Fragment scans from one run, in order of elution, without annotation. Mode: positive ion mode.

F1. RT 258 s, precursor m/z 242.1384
mz,intensity
109.0378,17
128.0372,17
130.0408,31
131.0489,23
144.0575,62
145.0653,49
154.0444,20
155.0498,18
156.0584,36
158.0740,23
170.0757,100
171.0810,24
184.0926,43
185.1003,20

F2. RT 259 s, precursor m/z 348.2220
mz,intensity
144.0577,3
238.1072,100
239.1116,19
240.1178,2
252.1244,3
346.2099,3
348.2228,47

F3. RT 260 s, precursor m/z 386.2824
mz,intensity
95.0571,17
123.0552,4
124.0871,5
144.0579,12
152.0846,36
170.0970,29
184.1137,56
185.1176,7
198.0941,62
199.0972,6
230.1225,100
231.1257,12
246.1706,6
277.1212,6

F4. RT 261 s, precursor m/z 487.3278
mz,intensity
144.0576,2
158.0737,2
170.0757,4
172.0917,5
226.1429,2
242.1387,6
244.1542,23
245.1584,4
294.1729,5
349.2180,2
366.2335,13
367.2372,4
485.3116,3
487.3280,100

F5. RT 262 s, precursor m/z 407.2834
mz,intensity
83.0302,7
84.0145,20
93.0412,9
101.0424,5
107.0588,8
121.0761,7
129.0414,21
130.0254,100
131.0609,5
135.0927,7
147.0535,26
149.1091,6
243.1958,6
261.2077,7

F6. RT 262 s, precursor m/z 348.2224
mz,intensity
238.1072,100
239.1119,23
240.1172,3
346.2071,8
348.2227,36

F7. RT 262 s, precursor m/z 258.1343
mz,intensity
135.0435,22
144.0575,15
160.0541,33
161.0615,20
168.0601,65
172.0550,50
185.0644,14
186.0718,100
187.0782,28
200.0885,15
202.1039,16
210.0736,18
211.0809,18
240.1223,13

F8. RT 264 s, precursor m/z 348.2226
mz,intensity
105.0426,6
208.0944,4
238.1070,91
239.1118,19
240.1208,6
250.1085,7
252.1241,9
276.1262,4
302.1419,8
316.1582,29
317.1642,12
328.1947,4
346.2071,100
348.2217,25

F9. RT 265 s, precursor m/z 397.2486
mz,intensity
130.0268,2
144.0573,2
158.0744,2
186.0710,1
214.0691,15
215.0722,3
222.1125,3
315.1819,5
347.2099,12
348.2103,2
365.0540,2
365.2179,4
379.2390,2
397.2488,100

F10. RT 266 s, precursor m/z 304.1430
mz,intensity
107.0221,100
123.0176,12
144.0585,13
149.0376,9
149.0733,20
198.1108,11
200.0893,9
240.2525,9
250.2381,10
254.1051,13
256.2497,12
268.2492,26
272.1141,11
286.2605,17

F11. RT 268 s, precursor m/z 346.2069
mz,intensity
203.0891,11
208.0932,5
226.1060,10
238.1066,30
239.1124,5
240.1222,5
250.1078,7
252.1233,11
264.1252,4
302.1420,8
316.1584,25
317.1639,11
328.1947,4
346.2065,100

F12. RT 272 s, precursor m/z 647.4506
mz,intensity
331.1778,28
332.1812,23
333.1890,7
335.2091,100
336.2125,22
337.2212,5

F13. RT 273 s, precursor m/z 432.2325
mz,intensity
91.0250,4
105.0429,3
107.0584,25
108.0615,3
111.0180,4
119.0598,100
120.0632,12
129.0296,7
133.0404,3
135.0563,69
136.0377,21
136.0593,7
147.0426,4
281.1247,2

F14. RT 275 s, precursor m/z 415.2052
mz,intensity
91.0253,5
105.0423,2
107.0587,10
117.0434,2
119.0596,100
120.0632,10
135.0569,15
136.0590,2
142.0982,3
144.0570,3

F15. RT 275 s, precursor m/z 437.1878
mz,intensity
105.0429,7
121.0141,100
121.0760,9
122.0180,7
139.0268,12
141.1037,15
144.0427,8
149.1096,5
274.1276,6
369.1909,6
417.2689,72
418.2719,16
435.2794,44
437.1872,89

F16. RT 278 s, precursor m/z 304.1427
mz,intensity
144.0572,22
172.0550,53
174.0344,12
188.0878,7
200.0522,100
201.0554,10
216.0846,16
218.0645,33
254.1029,7
272.1143,71
273.1176,10
290.1270,19
302.2930,18
304.1434,15

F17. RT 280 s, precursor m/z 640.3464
mz,intensity
95.0575,2
188.0727,6
220.0199,14
268.0436,4
277.2036,2
286.0554,3
295.2161,2
304.0683,2
331.1775,5
333.1938,2
335.2092,4
337.2638,100
338.2673,24
339.2720,2

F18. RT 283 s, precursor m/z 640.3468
mz,intensity
122.0344,10
140.0470,9
152.0483,19
188.0724,39
206.0838,9
220.0202,9
294.0619,8
337.2638,100
338.2672,25
538.2907,17
556.3012,40
557.3044,13
586.3128,7
604.3231,9

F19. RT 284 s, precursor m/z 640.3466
mz,intensity
122.0347,11
140.0469,10
152.0480,13
170.0609,6
188.0726,39
206.0846,8
220.0204,11
294.0618,8
337.2640,100
338.2673,24
538.2908,16
539.2941,5
556.3011,33
557.3052,11

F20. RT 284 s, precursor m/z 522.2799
mz,intensity
81.0397,3
88.0102,7
95.0571,4
98.9561,8
106.0226,5
109.0743,3
154.9882,14
173.0002,13
245.2114,4
263.2227,11
337.2637,100
338.2670,25
350.2592,13
351.2631,3

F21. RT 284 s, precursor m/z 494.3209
mz,intensity
86.0674,4
104.0794,22
124.9752,6
184.0538,100
185.0577,7
311.2486,4
405.2546,20
406.2552,4
476.3100,5
492.3259,4
494.3207,13

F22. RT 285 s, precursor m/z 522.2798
mz,intensity
81.0396,4
88.0098,11
95.0573,8
98.9559,13
106.0227,8
109.0746,6
123.0912,4
154.9882,16
173.0001,15
245.2116,5
263.2228,12
337.2638,100
338.2669,25
350.2596,13

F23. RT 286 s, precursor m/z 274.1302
mz,intensity
130.0405,12
135.0439,34
142.0418,20
156.0590,15
157.0658,17
158.0739,21
159.0460,60
170.0393,11
172.0548,90
182.0768,53
184.0566,11
185.0633,23
198.0727,16
200.0884,100

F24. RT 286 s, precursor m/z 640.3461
mz,intensity
122.0348,8
140.0464,11
152.0480,9
188.0725,31
206.0840,9
220.0203,8
294.0617,9
301.1654,14
333.1927,46
337.2639,100
338.2675,25
538.2892,17
556.3027,37
557.3054,11

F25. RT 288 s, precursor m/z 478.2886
mz,intensity
81.0398,6
95.0579,10
97.0738,4
104.0798,11
109.0761,6
121.0767,5
133.0770,5
135.0925,4
184.0534,39
274.1664,8
306.2678,6
320.1750,13
337.2634,100
338.2675,25

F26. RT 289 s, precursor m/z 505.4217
mz,intensity
81.0395,27
95.0560,32
107.0607,18
109.0738,31
121.0744,22
137.1077,19
279.2199,24
339.2709,26
363.3173,22
459.2356,30
487.4100,19
490.3330,23
502.3072,18
505.4213,100

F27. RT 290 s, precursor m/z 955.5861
mz,intensity
154.9881,2
216.0457,4
263.2232,4
306.2683,6
337.2641,87
338.2672,20
339.2705,2
417.2335,5
460.2776,25
461.2810,6
478.2886,100
479.2915,26
480.2944,5

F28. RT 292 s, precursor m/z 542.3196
mz,intensity
86.0669,5
104.0796,38
105.0823,3
146.9586,19
184.0538,4
288.1093,3
337.2639,14
338.2678,3
413.2466,2
439.2163,3
483.2441,100
484.2477,30
485.2514,4
542.3192,15

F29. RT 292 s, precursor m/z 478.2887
mz,intensity
81.0396,8
95.0569,6
107.0587,6
109.0740,6
125.0219,4
172.9997,5
184.0432,5
196.0539,13
263.2247,5
306.2688,13
308.2847,6
337.2638,100
338.2671,25
475.2925,5

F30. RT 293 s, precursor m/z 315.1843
mz,intensity
131.0611,5
145.0412,7
147.0578,8
157.0426,7
171.0597,13
173.0756,4
187.0923,100
188.0959,12
199.0932,16
209.1150,6
213.1100,15
227.1265,9
269.1758,5
315.1840,13

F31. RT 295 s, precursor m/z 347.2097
mz,intensity
93.0406,2
109.0726,2
158.0734,3
170.0747,3
171.0845,3
172.0904,2
184.0753,2
224.1246,3
226.1418,4
238.1057,4
325.1581,3
343.1711,4
345.2328,6
347.2097,100

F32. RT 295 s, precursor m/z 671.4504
mz,intensity
291.1808,5
347.2098,100
348.2132,22
349.2247,39
350.2292,6
404.2340,34
405.2379,7

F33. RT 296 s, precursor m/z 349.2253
mz,intensity
81.0382,1
93.0415,1
95.0581,3
135.0942,1
137.1063,1
145.0811,2
161.1084,1
173.1130,1
221.0670,1
238.1085,3
257.0901,3
347.2086,22
347.2469,16
349.2255,100

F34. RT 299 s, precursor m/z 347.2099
mz,intensity
119.0602,40
121.0749,39
123.0560,46
133.0762,75
145.0780,79
147.0936,70
155.0626,43
156.0588,38
163.0907,55
183.0947,51
197.1108,42
238.1046,40
345.2301,49
347.2087,100

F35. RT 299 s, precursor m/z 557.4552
mz,intensity
81.0397,8
95.0570,10
105.0426,8
109.0745,8
119.0601,11
133.0770,8
145.0780,8
161.1109,11
175.1278,13
189.1442,8
317.2361,10
375.3180,8
539.4430,8
557.4548,100

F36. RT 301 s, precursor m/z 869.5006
mz,intensity
98.9562,5
151.1255,3
154.9882,44
165.1427,3
173.0004,12
245.2112,19
246.2150,4
263.2230,56
264.2263,12
337.2640,100
338.2675,25
339.2703,3
417.2339,15
418.2372,4

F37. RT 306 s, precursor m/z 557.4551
mz,intensity
95.0562,12
105.0417,10
123.0290,9
123.0920,9
124.0136,11
145.0757,10
175.1265,10
201.1449,8
279.2162,9
317.2381,10
401.3357,9
498.3766,10
539.4440,9
557.4547,100

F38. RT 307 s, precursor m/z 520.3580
mz,intensity
86.0669,2
104.0795,16
124.9747,3
184.0537,65
185.0568,3
339.2792,2
417.2910,16
418.2945,5
433.2865,100
434.2901,29
435.2927,4
461.2820,3
504.3402,3
520.3572,20

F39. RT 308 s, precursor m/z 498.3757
mz,intensity
144.0788,5
236.1336,100
237.1369,13
480.3645,16
481.3684,5
498.3751,70

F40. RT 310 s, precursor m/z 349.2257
mz,intensity
119.0598,11
121.0743,15
135.0551,11
135.0927,10
146.0787,10
147.0593,12
157.0798,15
238.1069,21
239.1091,10
253.1537,15
269.1899,13
287.1896,10
347.1981,26
349.2277,100

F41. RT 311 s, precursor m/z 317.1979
mz,intensity
109.0742,22
121.0515,19
121.0780,13
123.0928,8
133.0745,9
137.0464,15
145.0775,8
147.0578,26
147.0933,17
151.0889,9
159.0936,8
187.0923,8
255.1957,14
317.1982,100

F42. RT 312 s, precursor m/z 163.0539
mz,intensity
67.0210,3
77.0078,27
78.0128,3
79.0234,3
91.0256,4
95.0207,25
96.0220,3
103.0254,5
105.0068,100
106.0128,3
117.0413,5
120.0535,3
135.0690,3
146.0385,3

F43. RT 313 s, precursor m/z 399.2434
mz,intensity
83.0556,7
98.9560,58
101.0681,27
102.0726,3
124.9745,21
142.9875,35
163.0542,5
199.0541,100
200.0594,5
208.1157,3
225.0724,2
243.0849,5
299.1493,21
337.1967,3

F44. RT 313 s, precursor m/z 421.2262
mz,intensity
120.9409,2
141.0649,4
146.9589,52
164.9706,2
203.0265,11
221.0379,31
222.0415,2
321.1330,73
322.1363,9
323.1392,2
337.1954,2
421.2261,100

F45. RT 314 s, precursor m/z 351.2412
mz,intensity
81.0385,1
93.0386,1
107.0605,1
119.0607,1
121.0762,2
143.0644,1
144.0572,1
147.0924,1
157.0798,1
158.0786,1
195.0804,2
199.1269,1
349.2258,25
351.2404,100

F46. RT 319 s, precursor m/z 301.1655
mz,intensity
81.0397,3
83.0198,3
93.0413,4
95.0208,4
95.0571,2
105.0427,3
107.0586,4
119.0592,6
121.0756,24
123.0551,2
135.0924,2
145.0786,7
159.0951,4
301.1653,100

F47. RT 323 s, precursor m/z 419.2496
mz,intensity
81.0399,8
83.0555,7
93.0415,6
95.0561,13
98.9560,32
105.0425,11
107.0580,7
121.0745,9
124.0142,9
135.0933,13
144.0568,26
154.9885,100
265.2364,8
371.2038,6

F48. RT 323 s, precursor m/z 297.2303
mz,intensity
79.0233,7
81.0398,20
83.0554,6
93.0411,11
95.0568,34
97.0733,8
107.0583,10
109.0742,21
121.0756,11
135.0931,9
169.1377,28
183.1179,100
184.1215,8
251.2218,14

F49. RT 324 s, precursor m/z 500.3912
mz,intensity
144.0789,5
236.1336,100
237.1372,12
339.2791,4
482.3800,18
483.3831,6
498.3734,4
500.3911,88

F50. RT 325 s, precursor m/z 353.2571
mz,intensity
95.0547,1
107.0591,1
109.0758,1
119.0609,1
195.0802,6
197.0946,1
351.2410,19
353.2568,100

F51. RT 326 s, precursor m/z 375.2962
mz,intensity
157.0792,32
195.0973,22
207.0986,15
208.1070,14
209.1139,39
211.1303,18
223.1300,34
234.1240,17
235.1319,51
236.1380,18
249.1486,85
250.1558,78
251.1629,40
375.2960,100

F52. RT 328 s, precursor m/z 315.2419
mz,intensity
71.0178,9
79.0243,7
81.0394,29
85.0716,15
95.0573,100
105.0429,9
113.0689,21
121.0764,10
123.0548,66
124.0579,5
145.0984,6
155.0842,43
187.1142,15
233.1712,6

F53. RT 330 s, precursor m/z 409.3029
mz,intensity
145.0782,79
147.0936,69
157.0789,97
159.0946,74
171.0959,60
183.0969,75
195.0968,65
197.1143,87
209.1145,58
223.1318,60
237.1469,69
363.2967,68
391.2914,100
409.3020,94

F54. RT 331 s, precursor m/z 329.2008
mz,intensity
145.0418,3
149.0736,3
157.0434,4
171.0593,19
172.0631,3
187.0922,100
188.0959,13
199.0926,12
209.1146,3
213.1102,24
214.1130,3
226.1184,3
227.1260,14
269.1758,8

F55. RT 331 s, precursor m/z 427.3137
mz,intensity
107.0585,80
119.0593,51
133.0771,63
145.0778,72
147.0938,90
157.0796,87
159.0958,63
161.1102,59
173.0752,76
185.1114,53
223.1305,49
381.3062,54
391.2932,100
409.3023,86

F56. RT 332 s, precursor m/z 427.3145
mz,intensity
95.0566,76
101.0311,71
105.0419,75
133.0770,94
145.0789,75
147.0923,86
159.0942,83
183.0937,78
213.1112,73
225.1109,69
239.1279,80
409.3040,96
425.2976,100
427.3164,71

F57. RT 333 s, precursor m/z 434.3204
mz,intensity
95.0575,2
98.9560,3
112.0862,4
140.0832,91
141.0871,10
154.9885,4
250.2018,2
337.2632,4
434.3210,100

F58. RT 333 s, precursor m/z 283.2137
mz,intensity
67.0235,6
81.0392,26
83.0555,6
85.0713,7
95.0572,15
107.0577,7
109.0748,10
113.0327,6
121.0767,8
123.0918,14
141.1044,51
155.0841,100
156.0881,7
223.1888,9

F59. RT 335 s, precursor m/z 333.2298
mz,intensity
69.0377,6
79.0238,5
91.0266,6
95.0589,10
105.0426,9
109.0739,6
121.0748,9
145.0780,9
147.0935,7
173.1096,7
271.1943,8
317.1665,8
318.1685,13
333.2295,100

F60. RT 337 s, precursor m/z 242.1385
mz,intensity
130.0415,31
135.0440,82
142.0420,35
144.0567,29
148.0535,61
156.0591,24
159.0457,43
160.0531,47
170.0749,36
172.0549,69
198.0725,57
212.0892,100
214.1060,27
242.1373,32

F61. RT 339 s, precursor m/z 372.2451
mz,intensity
81.0396,5
93.0408,2
95.0570,14
97.0731,3
123.0550,8
137.0731,5
139.0874,3
155.0841,5
159.0944,2
202.1035,4
326.2370,100
327.2405,22
328.2480,2
372.2449,7

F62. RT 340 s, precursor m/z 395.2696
mz,intensity
84.9313,3
88.0826,4
116.0455,3
135.0936,2
173.1085,2
211.1293,3
250.1625,2
333.2317,2
335.1773,2
363.2540,2
377.1908,21
378.1958,6
393.2513,2
395.2685,100

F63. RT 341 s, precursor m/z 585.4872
mz,intensity
81.0389,13
95.0578,17
105.0426,11
109.0743,19
119.0596,19
145.0778,13
149.1084,11
161.1102,15
163.1272,10
173.1124,11
175.1276,20
415.3473,12
553.4637,15
585.4871,100

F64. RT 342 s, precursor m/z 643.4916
mz,intensity
236.1349,2
250.1286,3
329.1987,10
330.2011,6
333.2299,100
334.2326,26
335.2369,3
351.2471,3
363.2414,9
364.2442,3
527.3908,2
545.3871,3
641.3596,4
641.4045,4

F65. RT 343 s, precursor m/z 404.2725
mz,intensity
326.2375,100
327.2416,23
328.2480,4
372.2456,18
373.2483,4

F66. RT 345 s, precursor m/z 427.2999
mz,intensity
95.0566,8
101.0317,100
102.0354,9
107.0590,6
109.0736,9
119.0595,5
133.0764,6
135.0934,5
147.0420,9
147.0927,7
161.1114,8
163.1272,6
245.2115,11
263.2227,11

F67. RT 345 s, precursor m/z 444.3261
mz,intensity
95.0575,5
101.0318,100
102.0362,5
109.0737,4
121.0758,4
133.0783,3
135.0927,3
147.0426,11
147.0938,5
245.2108,6
263.2230,6
377.2594,3
387.2794,4
444.3316,9

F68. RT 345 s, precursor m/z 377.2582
mz,intensity
81.0391,6
95.0575,4
107.0581,5
130.9762,13
148.9899,4
235.1285,4
249.1513,6
319.1865,6
320.1906,5
337.1977,20
338.1964,10
375.2416,4
375.2957,8
377.2577,100

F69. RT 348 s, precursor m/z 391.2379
mz,intensity
157.0794,10
183.0970,5
195.0975,7
197.1133,4
207.0997,4
223.1332,8
227.1269,5
235.1309,6
249.1479,19
250.1562,13
251.1630,11
359.2076,7
375.2974,17
391.2377,100

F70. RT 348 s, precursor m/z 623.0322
mz,intensity
331.2139,10
331.9438,8
351.9515,7
393.9626,16
413.9699,11
415.9663,11
455.9808,15
475.9889,15
477.9847,32
540.0032,81
541.0060,10
558.0135,27
620.4391,11
623.0314,100

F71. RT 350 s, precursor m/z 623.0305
mz,intensity
245.2091,7
263.2232,7
331.9425,10
393.9644,19
413.9700,13
415.9651,12
455.9815,14
475.9902,16
477.9857,32
540.0047,81
541.0067,6
558.0149,26
589.5161,7
623.0313,100

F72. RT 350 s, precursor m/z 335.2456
mz,intensity
81.0390,12
95.0577,15
109.0740,12
133.0763,9
137.1057,6
149.1106,9
163.1261,7
171.1007,9
189.1472,8
319.1812,8
333.1500,7
333.2173,8
333.2640,9
335.2440,100

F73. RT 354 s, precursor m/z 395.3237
mz,intensity
69.0375,29
83.0552,24
157.0789,64
183.0960,21
195.0994,31
197.1137,25
209.1150,35
211.1313,34
223.1310,39
235.1319,52
249.1483,100
250.1553,61
251.1639,53
375.2953,62

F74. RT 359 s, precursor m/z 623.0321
mz,intensity
289.9321,5
331.9425,7
351.9507,5
353.9440,5
393.9627,16
413.9659,10
415.9666,11
455.9832,15
475.9864,18
477.9854,30
540.0020,86
541.0031,8
558.0150,30
623.0303,100

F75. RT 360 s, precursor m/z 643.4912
mz,intensity
232.0564,4
303.2164,6
333.2297,100
334.2327,24
335.2353,6
339.1786,4
341.1995,11
343.2157,4
349.1898,4
361.2247,4
627.4315,3
640.4149,7
640.4632,5
641.4063,17

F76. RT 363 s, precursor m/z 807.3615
mz,intensity
135.0176,32
247.0789,90
248.0826,13
359.1376,100
360.1417,20
379.2743,20
451.3127,25
453.3268,12
471.1948,56
472.1983,13
583.2492,24
584.2516,9
695.3044,16
807.3611,58

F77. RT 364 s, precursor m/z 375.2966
mz,intensity
157.0776,19
181.0757,12
195.0986,26
207.0967,15
208.1051,16
209.1127,27
211.1305,14
223.1305,35
234.1239,18
235.1312,41
249.1497,72
250.1557,61
251.1628,48
375.2962,100

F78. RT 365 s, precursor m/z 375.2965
mz,intensity
157.0793,21
183.0974,12
195.0956,17
197.1169,20
209.1160,18
210.1226,12
221.1133,8
223.1297,13
234.1261,12
235.1331,14
249.1484,43
250.1562,63
251.1618,22
375.2962,100

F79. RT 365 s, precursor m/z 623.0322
mz,intensity
331.9441,11
351.9500,6
353.9428,6
393.9637,15
413.9704,10
415.9662,11
455.9812,14
457.9769,5
475.9873,15
477.9855,33
540.0032,86
541.0078,8
558.0145,27
623.0316,100

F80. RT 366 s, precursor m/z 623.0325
mz,intensity
331.9415,6
351.9498,6
353.9491,4
393.9623,21
413.9713,10
415.9653,12
455.9832,15
457.9802,5
475.9893,19
477.9851,31
540.0032,83
541.0059,8
558.0149,24
623.0319,100

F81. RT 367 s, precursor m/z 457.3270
mz,intensity
81.0399,10
95.0577,17
96.0600,8
109.0749,14
191.1577,10
194.9838,23
315.2217,100
316.2216,19
337.2662,16
338.2684,16
339.2809,16
397.3062,24
455.2679,8
455.3174,7

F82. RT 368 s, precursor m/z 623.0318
mz,intensity
289.9308,6
290.9142,6
331.9449,9
351.9502,9
393.9628,14
413.9687,11
415.9665,11
455.9832,16
475.9876,14
477.9839,28
540.0033,78
541.0075,12
558.0174,23
623.0311,100

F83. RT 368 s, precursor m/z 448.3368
mz,intensity
112.0854,3
140.0833,77
141.0870,8
448.3367,100

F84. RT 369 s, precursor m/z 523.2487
mz,intensity
104.0793,7
145.0781,5
184.0544,16
227.1122,4
245.1221,6
323.1350,7
337.2628,12
406.3010,9
423.1951,8
433.2825,5
520.3674,5
521.3049,5
521.3419,7
523.2466,100

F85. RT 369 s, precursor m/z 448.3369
mz,intensity
112.0825,3
140.0834,100
141.0866,8
250.2014,3
445.3249,2
448.3368,73

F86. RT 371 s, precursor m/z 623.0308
mz,intensity
331.9432,7
351.9491,5
393.9628,14
413.9688,8
415.9660,12
455.9818,15
457.9799,5
475.9902,13
477.9851,35
540.0031,81
541.0065,9
558.0145,26
623.0306,100

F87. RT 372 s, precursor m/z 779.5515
mz,intensity
133.0612,3
184.0527,100
185.0565,7
207.9805,7
491.3711,7
492.3738,3
545.4169,4
611.3312,4
635.4754,5
685.5056,31
686.5011,11
733.4489,4
777.5132,8
779.5524,61

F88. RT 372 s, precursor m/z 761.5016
mz,intensity
109.0749,15
184.0544,22
263.2256,10
277.2010,13
337.2612,11
491.3685,100
492.3694,29
531.3994,9
545.4180,56
546.4249,23
575.5032,39
576.5179,11
613.4797,38
614.4901,15

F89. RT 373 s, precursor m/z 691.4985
mz,intensity
133.0631,2
335.2040,1
336.2141,2
336.2532,1
341.1968,1
393.2546,1
521.4331,1
575.4995,1
595.4762,2
596.4698,1
597.4879,1
688.4873,21
689.4912,12
691.4988,100

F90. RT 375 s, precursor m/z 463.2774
mz,intensity
131.0220,1
355.2147,34
356.2187,7
357.2214,1
373.2250,1
463.2769,100

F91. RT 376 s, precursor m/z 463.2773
mz,intensity
131.0214,1
355.2153,38
356.2183,8
357.2224,1
373.2263,1
463.2772,100

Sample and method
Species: Chalciporus piperatus
MS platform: impact HD
Study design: Wild mushroom fruiting bodies collected at a regional mushroom festival were profiled by untargeted LC-MS/MS to catalogue their metabolites. Samples are many different species with no treatment groups; blanks and QC runs are included.
Setting: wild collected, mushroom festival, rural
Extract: methanol
Material: mushroom fruiting body tissue
Data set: Mount Pisgah Mushrooms 2019 Samples
Keywords: Mushrooms, Mount Pisgah
